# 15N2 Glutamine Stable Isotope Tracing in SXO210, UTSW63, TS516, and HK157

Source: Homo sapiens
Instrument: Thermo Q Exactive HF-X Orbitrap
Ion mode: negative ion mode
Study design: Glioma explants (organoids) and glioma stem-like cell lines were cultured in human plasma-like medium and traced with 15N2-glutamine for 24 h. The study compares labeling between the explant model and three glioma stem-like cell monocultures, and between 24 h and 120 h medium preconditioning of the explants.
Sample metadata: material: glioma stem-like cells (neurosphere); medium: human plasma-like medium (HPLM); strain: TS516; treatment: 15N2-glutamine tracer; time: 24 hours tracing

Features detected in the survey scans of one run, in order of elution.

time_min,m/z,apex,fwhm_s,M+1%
10.48,79.957,2.5e5,7,-
10.48,354.061,1.8e5,12,-
10.48,358.840,1.3e5,6,-
10.48,224.849,1.3e5,7,-
10.48,176.933,1.2e5,5,-
10.48,390.788,1.1e5,7,-
10.48,396.796,8.3e4,7,-
10.48,234.879,7.7e4,5,-
10.48,412.770,7.4e4,7,-
10.48,374.899,6.8e4,6,-
10.48,156.926,6.7e4,5,-
10.48,296.921,6.6e4,8,-
10.48,380.822,6.2e4,6,-
10.48,154.918,5.1e4,9,-
10.48,204.005,4.4e4,18,-
10.50,270.925,3.9e5,8,-
10.50,389.051,3.6e5,7,7
10.50,276.847,3.3e5,9,-
10.50,216.919,2.7e5,10,-
10.50,260.873,2.5e5,8,-
10.50,200.986,2.0e5,10,-
10.50,359.040,1.7e5,7,-
10.50,292.821,1.7e5,8,-
10.50,253.914,1.4e5,8,-
10.50,254.911,1.2e5,7,-
10.50,254.991,1.1e5,7,-
10.50,348.902,9.9e4,8,-
10.50,358.850,9.7e4,9,-
10.50,327.015,8.3e4,7,-
10.50,418.778,6.5e4,8,-
10.50,434.752,5.8e4,8,-
10.50,138.019,5.4e4,38,-
10.50,308.048,5.0e4,7,-
10.50,240.937,4.7e4,12,-
10.52,291.083,9.8e5,5,-
10.52,138.970,6.2e5,5,-
10.52,343.995,4.1e5,6,-
10.52,187.026,1.1e5,20,-
10.52,298.922,9.5e4,14,-
10.52,282.948,8.2e4,14,-
10.52,314.896,6.6e4,10,-
10.52,210.008,6.5e4,13,-
10.52,372.970,6.0e4,9,-
10.52,330.863,6.0e4,10,-
10.52,236.988,5.6e4,6,-
10.52,217.026,5.4e4,22,-
10.52,213.989,4.9e4,15,-
10.54,289.067,3.0e5,5,-
10.54,271.057,1.9e5,5,-
10.54,336.898,1.7e5,39,29
10.54,265.148,1.5e5,92,-
10.54,132.030,1.2e5,6,-
10.54,208.065,7.4e4,107,-
10.54,396.865,4.7e4,5,-
10.56,115.999,2.9e5,66,-
10.56,160.015,1.1e5,26,-
10.58,208.934,5.8e5,78,-
10.58,210.931,2.4e5,58,-
10.60,178.972,1.2e5,34,-
10.62,351.012,1.0e5,241,-
10.62,180.952,5.1e4,56,-
10.62,156.944,4.9e4,44,-
10.64,96.969,8.2e5,9,-
10.64,94.993,9.1e4,35,-
10.64,155.947,6.2e4,42,-
10.66,156.991,7.4e5,14,-
10.66,99.006,4.7e5,19,-
10.66,233.924,6.0e4,55,-
10.66,328.058,5.7e4,80,-
10.66,310.902,5.7e4,36,-
10.66,86.025,4.8e4,90,-
10.68,128.010,1.7e5,123,-
10.68,340.924,1.1e5,136,-
10.70,185.010,6.5e5,13,-
10.70,174.954,1.6e5,96,-
10.70,339.927,4.3e4,20,-
10.72,356.898,5.0e4,46,-
10.72,292.946,4.6e4,90,-
10.72,293.045,4.6e4,11,-
10.74,181.009,2.7e5,241,-
10.74,220.887,1.0e5,136,-
10.74,158.970,9.5e4,247,-
10.74,292.891,8.2e4,68,-
10.74,224.849,4.5e4,15,-
10.76,442.017,4.0e5,14,10
10.76,232.979,2.4e5,94,-
10.76,230.051,1.4e5,128,-
10.76,235.953,1.3e5,93,-
10.76,110.036,9.4e4,62,-
10.78,96.969,8.7e5,22,-
10.78,154.947,5.9e5,68,-
10.78,136.999,3.3e5,240,-
10.78,220.944,2.1e5,199,-
10.78,116.972,1.6e5,136,-
10.78,463.999,6.9e4,13,-
10.80,232.924,3.7e5,92,-
10.80,173.957,2.6e5,96,-
10.80,286.912,1.3e5,51,-
10.80,286.973,7.0e4,42,-
10.80,282.957,6.1e4,40,-
10.82,288.909,5.7e4,27,-
10.82,384.834,4.6e4,29,-
10.83,482.961,2.7e5,14,-
10.83,504.943,7.5e4,12,-
10.83,298.931,6.4e4,63,-
10.83,564.951,4.6e4,13,-
10.85,116.928,8.6e5,20,-
10.85,215.033,7.9e5,93,7
10.85,254.961,8.2e4,204,-
10.85,402.994,7.2e4,18,-
10.85,209.934,5.8e4,34,-
10.87,168.987,9.1e4,12,-
10.87,168.948,8.7e4,12,-
10.89,290.967,6.4e4,9,-
10.91,328.984,6.7e4,40,-
10.93,111.009,4.7e5,5,-
10.93,368.919,4.9e4,29,-
10.93,174.962,4.5e4,36,-
10.95,313.931,6.4e4,29,-
10.95,481.977,4.7e4,20,-
10.99,156.991,7.0e5,11,-
10.99,295.004,6.4e4,13,-
10.99,224.846,6.0e4,8,-
10.99,372.970,5.4e4,9,-
10.99,138.985,5.1e4,7,-
11.01,111.009,8.9e5,8,4
11.01,154.965,7.7e5,8,-
11.01,96.969,7.0e5,12,-
11.01,166.054,2.7e5,245,-
11.01,294.993,1.5e5,14,-
11.01,386.033,9.3e4,11,-
11.01,310.978,7.5e4,12,-
11.01,213.001,6.9e4,11,-
11.01,293.997,5.0e4,12,-
11.03,116.959,6.0e4,165,-
11.03,310.966,4.9e4,13,-
11.05,129.019,2.1e5,12,-
11.07,173.009,4.7e5,8,8
11.07,85.029,1.4e5,13,-
11.09,156.991,6.9e5,8,-
11.09,278.929,7.7e4,134,-
11.11,118.969,6.0e4,137,-
11.11,385.113,4.9e4,23,-
11.11,362.906,4.8e4,38,-
11.15,194.903,4.8e4,8,-
11.17,96.977,5.0e4,42,-
11.19,185.010,5.8e5,194,-
11.19,422.087,1.6e5,9,-
11.19,175.024,5.4e4,7,-
11.19,98.967,4.8e4,68,-
11.21,234.872,8.8e5,9,-
11.21,156.991,7.3e5,6,-
11.21,242.872,5.8e5,9,-
11.21,156.894,2.4e5,9,-
11.21,318.848,2.3e5,9,-
11.21,158.893,1.4e5,9,-
11.21,315.848,1.4e5,9,-
11.21,320.850,9.1e4,9,-
11.21,314.848,7.8e4,9,-
11.21,241.870,6.2e4,11,-
11.21,119.059,5.0e4,52,-
11.23,236.870,5.7e5,9,-
11.23,162.893,4.5e5,9,-
11.23,160.892,2.5e5,11,-
11.23,159.894,2.5e5,9,-
11.23,316.847,1.7e5,9,-
11.23,164.895,1.5e5,9,-
11.23,312.849,1.2e5,9,-
11.23,317.848,8.8e4,8,-
11.23,304.078,4.3e4,9,-
11.25,161.894,1.5e5,9,-
11.25,204.913,8.6e4,126,-
11.25,240.868,5.5e4,8,-
11.27,263.012,4.6e4,29,-
11.34,302.947,1.1e5,144,-
11.36,212.021,9.8e5,27,-
11.36,156.991,7.3e5,18,-
11.36,223.020,9.2e4,243,-
11.36,286.916,7.7e4,138,-
11.36,242.052,5.0e4,104,-
11.38,96.969,6.7e5,19,-
11.38,71.014,8.8e4,42,-
11.38,384.893,5.1e4,39,-
11.38,385.113,4.3e4,19,-
11.40,318.921,7.7e4,124,-
11.40,456.857,4.4e4,95,-
11.42,204.970,1.4e5,137,-
11.42,100.985,1.3e5,246,-
11.42,169.031,7.4e4,26,-
11.42,168.985,6.4e4,39,-
11.42,140.986,4.4e4,15,-
11.48,161.959,2.6e5,14,-
11.48,188.970,1.7e5,13,-
11.48,168.949,7.4e4,25,-
11.48,484.048,5.4e4,12,-
11.50,462.066,1.5e5,13,-
11.50,230.529,1.3e5,9,-
11.50,143.991,5.0e4,65,-
11.52,521.983,8.5e4,21,-
11.54,262.955,2.2e5,226,-
